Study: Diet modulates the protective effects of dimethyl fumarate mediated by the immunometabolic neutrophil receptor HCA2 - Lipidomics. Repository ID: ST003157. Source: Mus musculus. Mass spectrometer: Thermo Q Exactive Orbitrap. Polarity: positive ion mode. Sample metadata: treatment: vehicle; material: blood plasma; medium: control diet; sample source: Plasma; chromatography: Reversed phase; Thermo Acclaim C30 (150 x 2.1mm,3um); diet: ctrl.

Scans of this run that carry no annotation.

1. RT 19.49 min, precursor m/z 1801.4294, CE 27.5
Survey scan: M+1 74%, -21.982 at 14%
645.4883 242
669.4874 161
873.7001 572
874.7054 211
899.7095 269
900.7177 162
923.7119 536
924.7129 274
949.7275 999
950.7342 806

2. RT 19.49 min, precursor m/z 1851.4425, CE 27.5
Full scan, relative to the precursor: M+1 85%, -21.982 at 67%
645.4928 396
671.5016 449
873.6981 223
923.7148 999
924.7128 439
949.7271 974
950.7320 489
973.7290 430
999.7424 833
1000.7518 278

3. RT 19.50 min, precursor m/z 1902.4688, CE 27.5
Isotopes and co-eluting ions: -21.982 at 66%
351.2310 264
645.4866 271
647.4994 247
949.7336 855
950.7318 615
974.7256 245
975.7405 999
976.7535 372
999.7439 530
1000.7563 348

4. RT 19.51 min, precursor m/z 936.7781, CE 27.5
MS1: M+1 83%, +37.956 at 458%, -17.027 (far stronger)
68.9842 259
87.8788 341
91.9508 999
94.0235 366
98.8561 341
125.9206 356
228.0989 313
380.9664 352
596.4190 406
708.8810 362

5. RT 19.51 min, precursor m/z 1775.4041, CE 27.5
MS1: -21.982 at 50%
683.6508 260
790.4698 258
847.6827 422
873.7044 469
874.7097 369
923.7177 999
924.7196 335
949.7307 680
950.7343 342
1609.9591 413

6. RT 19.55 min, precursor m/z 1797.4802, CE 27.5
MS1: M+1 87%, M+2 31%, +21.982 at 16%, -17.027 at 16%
136.7307 308
139.0675 263
152.9175 327
153.6756 299
460.7684 560
549.6507 467
573.4913 999
623.5058 533
1543.8120 969

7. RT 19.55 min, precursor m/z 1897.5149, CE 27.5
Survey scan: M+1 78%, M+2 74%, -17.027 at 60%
131.0854 562
204.2087 670
334.2498 962
399.8661 999
402.0355 851
535.4747 891
579.7967 913

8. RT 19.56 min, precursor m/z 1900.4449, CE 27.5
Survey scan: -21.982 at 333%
560.8594 294
645.4885 493
646.7315 257
698.7654 277
751.3661 272
788.8438 300
923.7147 599
949.7291 999
973.7291 871
999.7401 404

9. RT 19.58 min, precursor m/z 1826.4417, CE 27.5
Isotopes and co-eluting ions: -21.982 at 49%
645.4901 220
671.5059 123
899.7098 608
900.7156 252
923.7139 200
924.7225 193
925.7294 225
949.7281 999
950.7285 525
976.7534 123

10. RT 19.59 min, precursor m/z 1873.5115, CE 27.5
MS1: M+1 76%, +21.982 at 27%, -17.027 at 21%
224.0338 638
327.1085 655
614.4069 760
901.4351 815
1529.4055 999

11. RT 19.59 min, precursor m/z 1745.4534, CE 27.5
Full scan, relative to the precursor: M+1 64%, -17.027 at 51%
144.7655 527
379.3114 636
428.2756 999
432.6883 725
473.5616 790
610.6635 821
689.6749 923
748.2791 872
900.0727 859

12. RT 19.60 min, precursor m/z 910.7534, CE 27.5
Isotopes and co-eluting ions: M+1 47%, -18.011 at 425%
67.0549 376
81.0703 686
91.9489 951
91.9549 719
95.0862 319
257.2312 307
259.7772 336
275.2017 999
601.5210 413
885.7040 383

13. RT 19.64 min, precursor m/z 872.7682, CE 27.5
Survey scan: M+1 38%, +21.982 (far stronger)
81.0701 410
81.8902 268
91.9525 999
95.0861 370
138.8234 277
184.0741 407
242.2148 283
265.1421 297
575.4913 356

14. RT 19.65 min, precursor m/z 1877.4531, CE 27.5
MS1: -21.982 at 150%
222.2388 323
267.3935 329
269.4811 311
624.5118 378
625.7109 374
645.4904 464
925.7312 623
927.0622 477
973.7282 999
974.7353 794

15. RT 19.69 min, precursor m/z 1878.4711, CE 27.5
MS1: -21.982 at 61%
645.4942 149
647.5054 118
648.5076 84
669.4830 74
671.5079 130
925.7274 647
926.7326 228
975.7448 999
976.7427 426
1343.7617 69

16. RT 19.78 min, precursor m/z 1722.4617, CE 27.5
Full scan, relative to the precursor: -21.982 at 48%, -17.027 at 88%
263.2372 349
547.4732 999
548.4824 300
573.4936 571
575.5098 868
576.5109 434
599.5104 445
635.3248 251
1405.3726 329
1624.9714 338

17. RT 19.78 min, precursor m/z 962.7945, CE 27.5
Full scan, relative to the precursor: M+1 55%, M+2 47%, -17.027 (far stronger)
68.9562 310
91.0578 297
91.9479 606
91.9542 999
241.2614 296

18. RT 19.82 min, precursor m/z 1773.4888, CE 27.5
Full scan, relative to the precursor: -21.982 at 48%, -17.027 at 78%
135.1167 153
201.1640 146
337.2759 178
339.2905 147
573.4902 670
574.4952 184
575.5052 353
599.5049 999
600.5098 301
601.5203 258

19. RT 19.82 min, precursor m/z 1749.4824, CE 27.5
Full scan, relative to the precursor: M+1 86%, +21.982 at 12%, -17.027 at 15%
121.1012 54
123.1172 57
245.2269 50
263.2375 133
337.2735 66
573.4894 392
574.4915 57
575.5066 109
599.5054 999
600.5086 55

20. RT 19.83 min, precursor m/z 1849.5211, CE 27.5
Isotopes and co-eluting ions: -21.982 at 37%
131.0857 210
133.1009 172
203.1799 226
339.2906 438
599.5054 999
600.5113 212
625.5233 282
649.5265 436
901.7383 195
902.7405 282

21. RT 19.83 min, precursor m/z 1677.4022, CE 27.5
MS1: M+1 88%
344.0824 122
595.4733 193
621.4927 203
682.6382 124
849.6973 999
850.6976 680
875.7173 374
876.7122 329
1056.0011 164
1516.1033 165

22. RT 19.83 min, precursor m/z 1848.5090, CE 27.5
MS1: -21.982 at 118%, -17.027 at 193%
129.3947 144
136.5761 169
154.3380 129
339.2893 223
599.5009 270
621.4855 317
901.7285 999
926.7294 240
1340.5823 280
1394.9927 266

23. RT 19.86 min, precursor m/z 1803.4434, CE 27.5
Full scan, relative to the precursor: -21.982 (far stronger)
576.5079 340
599.5063 448
600.5129 478
601.5220 558
899.7133 873
900.7305 556
925.7318 999
926.7231 579
949.7332 380
975.7486 372

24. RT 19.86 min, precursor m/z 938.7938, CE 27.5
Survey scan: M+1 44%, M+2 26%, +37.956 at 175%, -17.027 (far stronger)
81.0017 205
82.9817 181
85.8917 205
91.9515 999
262.2517 226
340.2641 210
349.0947 222
646.2443 232
646.4519 219
758.3457 227

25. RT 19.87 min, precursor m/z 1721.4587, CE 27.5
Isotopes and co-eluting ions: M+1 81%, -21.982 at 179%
172.1674 550
329.0078 547
343.3954 603
377.7064 584
447.5837 623
458.5833 735
549.4866 999
575.5111 810
939.8667 697
1088.9865 894

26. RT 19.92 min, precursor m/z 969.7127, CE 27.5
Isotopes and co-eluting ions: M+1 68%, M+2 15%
69.0704 26
81.0701 46
91.9526 187
95.0857 34
109.1018 29
184.0744 40
599.5033 147
621.4868 287
752.7688 26
901.7286 999

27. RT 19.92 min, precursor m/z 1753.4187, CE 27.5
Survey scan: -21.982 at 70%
574.4936 301
575.4993 410
576.5089 309
599.5030 702
600.5085 779
601.5117 476
875.7169 504
899.7140 999
900.7173 446
925.7252 591

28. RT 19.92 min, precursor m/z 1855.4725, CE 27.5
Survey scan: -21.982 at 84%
351.2300 218
623.5023 246
669.4875 242
671.5066 263
901.7266 157
925.7269 999
926.7287 360
951.7448 971
952.7503 551
975.7411 264

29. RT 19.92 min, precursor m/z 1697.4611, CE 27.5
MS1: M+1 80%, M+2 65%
135.1167 328
189.2809 204
261.2230 330
547.4725 364
549.4918 468
571.4743 640
573.4887 999
575.5048 563
599.5073 691
639.3334 337

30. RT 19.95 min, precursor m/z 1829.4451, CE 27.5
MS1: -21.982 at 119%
575.5032 109
597.4881 173
600.5092 72
601.5181 102
602.5227 117
645.4874 85
669.4882 165
925.7281 999
926.7321 515
951.7473 75

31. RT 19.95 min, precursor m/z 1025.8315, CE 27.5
81.0702 999
83.0857 542
91.0545 539
91.9482 654
91.9542 692
93.0702 851
95.0860 959
109.1015 560
121.1016 610
135.1168 460

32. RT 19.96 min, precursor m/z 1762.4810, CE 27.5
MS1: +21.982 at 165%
137.6811 360
184.7300 455
193.6577 456
376.4752 577
575.5085 999
582.9358 680
599.6223 528
1476.7966 752
1532.9496 729
1612.2858 790

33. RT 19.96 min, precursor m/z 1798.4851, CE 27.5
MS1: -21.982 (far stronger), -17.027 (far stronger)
170.2275 131
180.7187 131
239.2377 152
313.2753 237
441.2479 168
549.4904 315
575.5105 999
601.5200 256
1213.7263 232
1385.9580 254

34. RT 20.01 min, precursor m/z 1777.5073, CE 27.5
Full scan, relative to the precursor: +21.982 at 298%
263.2384 238
575.5031 362
576.5097 435
597.4915 476
598.4914 352
599.5038 999
600.5085 697
601.5200 592
602.5236 379
925.7386 199

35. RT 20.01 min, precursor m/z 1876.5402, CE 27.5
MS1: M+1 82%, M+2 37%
131.0855 106
133.1010 124
135.1168 113
265.2529 126
337.2756 105
339.2908 217
601.5207 999
602.5234 231
647.5084 311
649.5190 223

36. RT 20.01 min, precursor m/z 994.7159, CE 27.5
91.9489 199
91.9550 155
95.0855 83
200.8808 71
454.1800 76
456.0217 76
598.4868 116
670.4885 195
804.2416 77
926.7286 999

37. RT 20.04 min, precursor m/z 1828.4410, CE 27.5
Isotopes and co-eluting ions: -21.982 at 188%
575.5037 144
576.5077 77
597.4876 133
599.5040 73
600.5060 60
601.5190 116
602.5256 100
645.4886 74
669.4877 138
925.7279 999

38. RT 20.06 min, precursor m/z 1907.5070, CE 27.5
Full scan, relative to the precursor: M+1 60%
548.7961 160
623.5057 205
647.5045 222
951.7488 790
952.7653 201
977.7534 999
978.7672 318
1001.7661 232
1003.7872 217
1701.7188 229

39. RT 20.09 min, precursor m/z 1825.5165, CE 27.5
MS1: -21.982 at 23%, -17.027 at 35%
131.0857 170
133.1014 165
263.2378 170
575.5052 999
576.5101 454
599.5052 146
601.5199 531
623.5085 259
625.5237 180
647.5090 241

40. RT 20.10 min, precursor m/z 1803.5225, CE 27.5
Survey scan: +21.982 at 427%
135.1168 456
339.2890 477
575.5074 999
576.5113 759
599.5070 736
600.5090 624
601.5229 936
602.5259 511
625.5200 714
626.5250 534

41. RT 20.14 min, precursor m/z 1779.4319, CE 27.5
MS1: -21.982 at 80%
575.5040 360
576.5079 287
597.4941 177
669.4877 203
875.7139 582
876.7197 241
925.7262 999
926.7336 778
927.7389 167
1737.9635 185

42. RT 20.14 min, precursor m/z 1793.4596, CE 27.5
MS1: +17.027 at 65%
445.4634 387
889.7285 615
901.7265 727
913.7410 670
925.7324 999
939.7366 490
951.7424 708
952.7339 595
964.1024 423
1506.9733 501

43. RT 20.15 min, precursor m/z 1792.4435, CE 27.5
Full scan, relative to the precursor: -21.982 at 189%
458.6350 293
587.4990 310
588.5056 461
594.7285 303
601.5259 387
623.5032 379
771.1460 305
901.7426 418
913.7270 999
1738.4559 361

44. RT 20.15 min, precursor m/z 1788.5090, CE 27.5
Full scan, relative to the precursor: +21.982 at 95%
203.1799 381
575.5056 999
902.7679 603

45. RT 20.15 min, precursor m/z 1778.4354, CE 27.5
203.1800 396
337.2738 292
339.2902 291
575.5047 999
576.5067 878
577.5139 343
599.5056 363
601.5225 462
602.5278 343
925.7375 413

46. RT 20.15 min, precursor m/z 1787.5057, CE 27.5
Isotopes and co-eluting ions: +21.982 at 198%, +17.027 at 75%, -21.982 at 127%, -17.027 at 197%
195.7718 632
268.3351 830
372.5488 737
397.7599 725
454.1738 864
486.9800 716
589.7191 785
609.4912 851
803.9854 999
920.0670 784

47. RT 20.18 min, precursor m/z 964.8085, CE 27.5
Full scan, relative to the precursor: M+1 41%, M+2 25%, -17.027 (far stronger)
85.0758 213
91.9532 999
168.1362 226
270.7815 258
272.2149 241
312.9240 236
685.0317 249
741.8022 238

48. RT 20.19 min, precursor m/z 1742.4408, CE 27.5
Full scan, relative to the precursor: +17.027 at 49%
597.4849 142
805.5685 130
863.7157 509
864.7198 348
901.7317 999
902.7318 540
927.7488 191
928.7520 295
1317.2919 138
1503.8094 192

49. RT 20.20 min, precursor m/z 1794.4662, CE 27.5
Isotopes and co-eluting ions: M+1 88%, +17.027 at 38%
300.2254 184
324.6883 181
889.7343 424
901.7278 439
902.7410 314
913.7308 330
914.7279 426
915.7456 356
927.7469 999
1233.2273 252

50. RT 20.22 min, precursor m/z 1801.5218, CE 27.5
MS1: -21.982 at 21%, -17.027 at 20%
203.1801 445
269.2269 308
313.2764 278
337.2752 339
339.2903 307
575.5049 999
576.5094 273
601.5211 861
602.5244 249
623.5046 359

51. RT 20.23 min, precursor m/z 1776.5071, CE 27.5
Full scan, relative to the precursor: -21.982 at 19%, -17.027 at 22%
133.1017 131
203.1800 251
269.2273 161
287.2368 132
313.2742 217
337.2744 188
575.5059 999
576.5097 246
599.5043 185
623.5032 244

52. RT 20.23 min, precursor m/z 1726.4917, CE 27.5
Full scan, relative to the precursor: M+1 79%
121.1017 138
203.1801 166
313.2761 178
337.2744 178
547.4747 237
549.4905 259
575.5056 999
576.5087 405
601.5204 329
623.5059 165

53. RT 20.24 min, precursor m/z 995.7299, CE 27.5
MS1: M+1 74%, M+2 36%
91.9487 117
91.9546 82
103.0827 48
623.5029 50
625.5232 50
645.4863 94
647.4997 64
671.5020 83
704.6409 47
927.7443 999

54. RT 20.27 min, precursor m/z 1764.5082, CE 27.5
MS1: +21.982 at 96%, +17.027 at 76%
145.3671 357
146.0780 345
190.8093 502
280.3852 485
342.6648 537
540.5156 603
575.5051 999
589.5262 824

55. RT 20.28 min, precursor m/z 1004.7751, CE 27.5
91.9525 695
184.0751 233
248.7985 192
321.2141 191
655.9533 190
688.6452 212
726.7705 228
820.9197 232
993.3978 211
1004.7808 999

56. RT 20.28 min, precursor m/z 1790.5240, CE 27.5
146.8608 436
153.6896 436
179.3829 402
249.4230 593
321.2780 529
573.4942 934
745.4240 743
877.7315 999
1666.8832 970
1704.2987 903

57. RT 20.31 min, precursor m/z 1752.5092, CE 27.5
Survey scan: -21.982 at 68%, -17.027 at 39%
313.2758 160
339.2905 167
573.4901 376
575.5056 999
576.5087 282
577.5210 227
599.5035 213
601.5211 566
602.5259 157
623.5050 182

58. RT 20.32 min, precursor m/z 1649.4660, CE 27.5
488.0431 178
523.4686 305
547.4758 522
548.4791 201
549.4915 607
550.4946 319
573.4915 456
574.4915 245
575.5046 999
576.5107 564

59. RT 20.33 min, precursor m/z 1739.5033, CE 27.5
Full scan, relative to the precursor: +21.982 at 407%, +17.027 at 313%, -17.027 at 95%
475.1404 453
489.0957 475
575.5104 999
601.5170 781
651.1828 477
656.3840 486
668.0742 503
990.7101 537
1010.1917 554
1382.2332 600

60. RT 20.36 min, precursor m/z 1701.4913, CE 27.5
263.2374 123
547.4746 88
549.4893 290
573.4893 323
574.4924 110
575.5052 999
576.5082 339
599.5051 379
600.5090 131
601.5208 175

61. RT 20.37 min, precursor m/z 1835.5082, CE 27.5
601.5199 100
621.4922 113
623.5059 144
877.7385 160
903.7413 435
904.7496 172
953.7582 999
954.7658 543
979.7770 432
980.7842 185

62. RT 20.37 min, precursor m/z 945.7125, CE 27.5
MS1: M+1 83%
91.9535 113
95.0860 43
545.3618 39
575.5012 118
597.4854 140
599.5052 77
621.4849 117
743.4465 45
877.5610 44
877.7268 999

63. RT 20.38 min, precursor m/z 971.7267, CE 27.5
69.0064 56
91.9515 262
98.0346 52
109.1019 69
138.0268 50
187.0519 60
601.5192 113
621.4867 156
623.5071 242
903.7430 999

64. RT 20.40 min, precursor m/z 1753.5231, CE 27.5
121.1016 109
123.1172 103
135.1172 93
263.2377 197
575.5053 790
576.5089 233
599.5052 986
600.5089 332
601.5208 999
602.5242 313

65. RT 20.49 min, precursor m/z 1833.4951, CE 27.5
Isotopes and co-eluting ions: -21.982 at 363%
577.5158 125
599.5035 139
601.5205 113
602.5278 81
603.5347 105
625.5244 80
645.4930 110
671.5032 150
927.7448 999
928.7475 541

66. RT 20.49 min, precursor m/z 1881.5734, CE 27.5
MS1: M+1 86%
135.1169 280
392.3575 241
577.5242 422
603.5328 999
604.5433 626
629.5533 592
649.5212 631
650.5292 331
1452.1588 303
1518.8629 276

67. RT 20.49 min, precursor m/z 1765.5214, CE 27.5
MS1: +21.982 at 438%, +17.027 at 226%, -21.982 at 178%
247.2440 178
264.2703 175
293.2278 163
561.4932 257
563.5054 229
575.5079 351
577.5181 999
601.5234 330
623.5064 233
649.5208 203

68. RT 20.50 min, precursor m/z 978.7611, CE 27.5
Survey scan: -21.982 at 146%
69.0702 231
74.0602 390
81.0701 539
83.0858 245
91.9491 704
93.0706 213
95.0859 440
110.1051 269
123.1175 251
978.7643 999

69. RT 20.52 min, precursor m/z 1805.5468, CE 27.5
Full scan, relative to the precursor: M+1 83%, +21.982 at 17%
575.5043 708
577.5214 980
578.5240 584
599.5059 739
601.5200 999
603.5361 809
604.5394 403
625.5219 383
627.5355 363
649.5214 373

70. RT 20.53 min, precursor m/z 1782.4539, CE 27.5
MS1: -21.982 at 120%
575.5051 166
576.5063 167
577.5186 180
599.5055 279
600.5076 154
601.5195 214
602.5237 166
671.5027 118
877.7296 330
927.7446 999

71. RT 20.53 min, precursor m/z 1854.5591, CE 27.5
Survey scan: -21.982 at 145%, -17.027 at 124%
135.1167 157
265.2531 246
339.2917 239
577.5208 999
578.5223 299
603.5366 984
604.5375 275
623.5058 276
649.5215 667
930.7490 199

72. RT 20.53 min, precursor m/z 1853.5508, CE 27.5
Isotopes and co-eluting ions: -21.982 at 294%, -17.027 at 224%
265.2555 245
311.2362 257
577.5212 792
603.5381 999
623.5058 392
649.5231 619
903.7454 397
904.7516 316
929.7613 537
1051.0837 237

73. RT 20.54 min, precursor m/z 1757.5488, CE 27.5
576.5134 730
577.5169 635
599.5064 559
600.5095 659
601.5166 999
603.5348 666
877.7422 711
901.7317 619
903.7509 511
927.7513 598

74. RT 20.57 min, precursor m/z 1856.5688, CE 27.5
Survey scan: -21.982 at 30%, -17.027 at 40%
135.1166 201
203.1801 138
265.2538 158
339.2914 300
577.5206 267
601.5214 164
603.5369 999
604.5374 329
649.5228 156
651.5357 280

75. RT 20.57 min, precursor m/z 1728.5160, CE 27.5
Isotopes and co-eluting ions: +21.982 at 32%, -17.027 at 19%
313.2738 251
573.4931 357
575.5026 999
576.5126 613
577.5209 552
578.5256 451
589.5236 362
599.5068 633
600.5087 390
601.5179 487

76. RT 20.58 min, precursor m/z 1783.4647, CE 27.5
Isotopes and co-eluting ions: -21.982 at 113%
577.5171 748
578.5214 570
599.5067 279
600.5140 361
601.5208 322
603.5367 350
877.7376 433
903.7423 580
927.7424 999
928.7466 449

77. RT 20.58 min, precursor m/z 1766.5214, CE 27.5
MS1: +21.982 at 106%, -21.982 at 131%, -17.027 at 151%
131.2777 270
209.1569 381
234.9856 353
577.5267 999
1057.0170 573
1577.0906 595

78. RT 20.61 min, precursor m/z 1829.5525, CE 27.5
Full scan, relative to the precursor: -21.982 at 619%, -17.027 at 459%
203.1804 120
265.2541 296
325.1166 133
339.2918 153
493.4816 133
510.4036 136
577.5214 999
603.5364 862
625.5222 259
649.5217 181

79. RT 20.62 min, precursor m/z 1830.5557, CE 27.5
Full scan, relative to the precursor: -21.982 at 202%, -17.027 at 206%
135.1166 239
265.2528 274
339.2912 259
341.3066 263
577.5227 999
578.5238 304
603.5342 881
604.5393 297
625.5201 213
651.5389 201

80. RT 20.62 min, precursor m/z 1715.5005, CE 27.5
339.2901 28
575.5064 30
577.5206 76
599.5051 100
621.4850 63
625.5205 33
647.5036 90
834.7542 138
903.7442 999
904.7545 45

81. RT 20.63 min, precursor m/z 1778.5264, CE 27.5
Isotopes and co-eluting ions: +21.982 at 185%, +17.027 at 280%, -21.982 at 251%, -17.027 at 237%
149.9898 613
232.5769 757
236.9729 729
273.2998 738
407.9275 876
496.0856 763
577.5251 995
589.8582 814
595.9686 967
954.1937 999

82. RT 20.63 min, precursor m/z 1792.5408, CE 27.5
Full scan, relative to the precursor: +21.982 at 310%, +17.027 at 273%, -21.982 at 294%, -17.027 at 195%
151.8959 335
165.6871 325
190.7269 349
204.2914 383
500.2496 490
635.2943 532
979.7742 999
1059.6007 578
1509.5104 690

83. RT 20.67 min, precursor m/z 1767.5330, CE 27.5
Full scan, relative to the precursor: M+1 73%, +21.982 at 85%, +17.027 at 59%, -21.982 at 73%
265.7895 63
282.9776 61
301.7941 60
487.9753 61
589.5175 106
651.5345 99
779.7894 90
834.7653 102
954.7688 111
955.7728 999

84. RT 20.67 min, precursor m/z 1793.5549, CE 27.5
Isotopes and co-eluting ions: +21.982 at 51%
157.0247 125
408.1244 146
441.8688 187
467.2997 187
549.6650 167
603.5367 356
767.7367 174
917.7452 192
981.7916 999
1768.2926 239

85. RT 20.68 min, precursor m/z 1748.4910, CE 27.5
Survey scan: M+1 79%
251.2328 189
304.3292 236
337.4018 217
380.6169 210
506.5851 251
879.7493 692
891.7534 999
905.7620 352
917.7678 702
1542.3363 289

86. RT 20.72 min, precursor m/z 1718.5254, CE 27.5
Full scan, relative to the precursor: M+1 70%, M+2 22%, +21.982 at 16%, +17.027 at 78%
601.5186 216
602.5268 99
603.5368 86
623.5049 295
624.5053 104
625.5199 94
834.7570 294
835.7623 168
905.7599 999
906.7631 605

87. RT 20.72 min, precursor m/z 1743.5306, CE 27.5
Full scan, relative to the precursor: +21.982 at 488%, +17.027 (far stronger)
123.1169 142
132.3316 147
262.0331 191
282.1621 199
353.6062 206
575.5068 633
577.5239 730
589.5233 616
601.5220 999
603.5364 335

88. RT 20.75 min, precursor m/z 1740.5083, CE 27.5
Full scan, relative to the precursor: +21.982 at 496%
598.4896 101
599.4983 88
600.5063 96
602.5232 97
624.5070 121
625.5093 90
879.7444 290
880.7482 951
881.7504 999
882.7543 529

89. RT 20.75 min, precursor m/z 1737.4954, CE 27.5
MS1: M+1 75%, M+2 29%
575.5051 73
577.5201 74
597.4872 110
599.5033 78
601.5204 72
623.5024 132
624.5059 43
879.7440 999
880.7473 618
905.7595 49

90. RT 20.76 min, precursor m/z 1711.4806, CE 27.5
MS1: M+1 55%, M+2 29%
575.5046 153
577.5196 105
597.4867 253
599.5020 104
601.5200 96
623.5024 125
853.7275 698
854.7318 420
879.7437 999
880.7471 653

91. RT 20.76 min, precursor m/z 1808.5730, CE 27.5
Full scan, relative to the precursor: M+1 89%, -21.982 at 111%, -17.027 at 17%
265.2534 295
339.2921 258
575.5016 301
577.5204 942
578.5253 206
601.5198 999
602.5215 362
603.5367 958
604.5435 333
651.5391 322

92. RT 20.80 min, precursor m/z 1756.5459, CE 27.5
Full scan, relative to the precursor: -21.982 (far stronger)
263.2388 128
265.2542 188
283.1292 132
575.5064 684
577.5226 630
601.2433 150
601.5195 999
603.5397 328
971.2173 143
1567.3890 156

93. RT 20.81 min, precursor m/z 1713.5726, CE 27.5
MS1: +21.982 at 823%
570.5499 358
601.5208 796
602.5220 394
603.5344 459
853.7303 343
854.7318 792
855.7367 668
879.7441 406
880.7472 999
881.7521 944

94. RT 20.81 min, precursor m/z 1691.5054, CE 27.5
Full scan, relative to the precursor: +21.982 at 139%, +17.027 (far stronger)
497.1164 57
575.5020 54
577.5178 59
597.4845 91
599.5005 54
623.4991 73
834.7553 302
879.7443 999
880.7471 59
1160.6890 57

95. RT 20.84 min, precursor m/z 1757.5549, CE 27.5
263.2377 96
265.2533 117
575.5056 430
576.5087 120
577.5208 413
578.5239 126
601.5209 999
602.5244 339
603.5364 508
604.5401 166

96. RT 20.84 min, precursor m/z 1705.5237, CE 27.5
239.2374 86
263.2377 86
551.5054 276
552.5097 93
575.5054 999
576.5091 348
577.5208 441
578.5239 158
601.5208 423
602.5241 181

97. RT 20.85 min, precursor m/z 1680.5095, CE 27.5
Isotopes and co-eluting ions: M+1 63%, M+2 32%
239.2374 89
549.4914 210
550.4948 79
551.5065 453
552.5062 171
575.5062 999
576.5082 404
577.5177 234
601.5214 87
602.5244 96

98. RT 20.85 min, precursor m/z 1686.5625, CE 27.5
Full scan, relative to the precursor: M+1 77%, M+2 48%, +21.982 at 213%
523.4762 266
570.5500 827
575.5050 999
577.5208 721
598.4906 176
601.5197 800
853.7314 333
854.7328 682
855.7469 255
880.7582 224

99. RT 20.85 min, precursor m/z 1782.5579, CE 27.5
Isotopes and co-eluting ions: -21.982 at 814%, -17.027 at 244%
265.2539 189
339.2917 160
575.5074 408
577.5197 999
578.5244 186
601.5208 764
602.5248 136
603.5375 672
627.5370 170
651.5439 145

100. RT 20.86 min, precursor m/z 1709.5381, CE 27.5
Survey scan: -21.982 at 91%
551.5060 221
552.5096 231
575.5068 659
576.5087 999
577.5164 754
578.5208 601
579.5268 258
602.5234 424
603.5295 333
879.7498 223
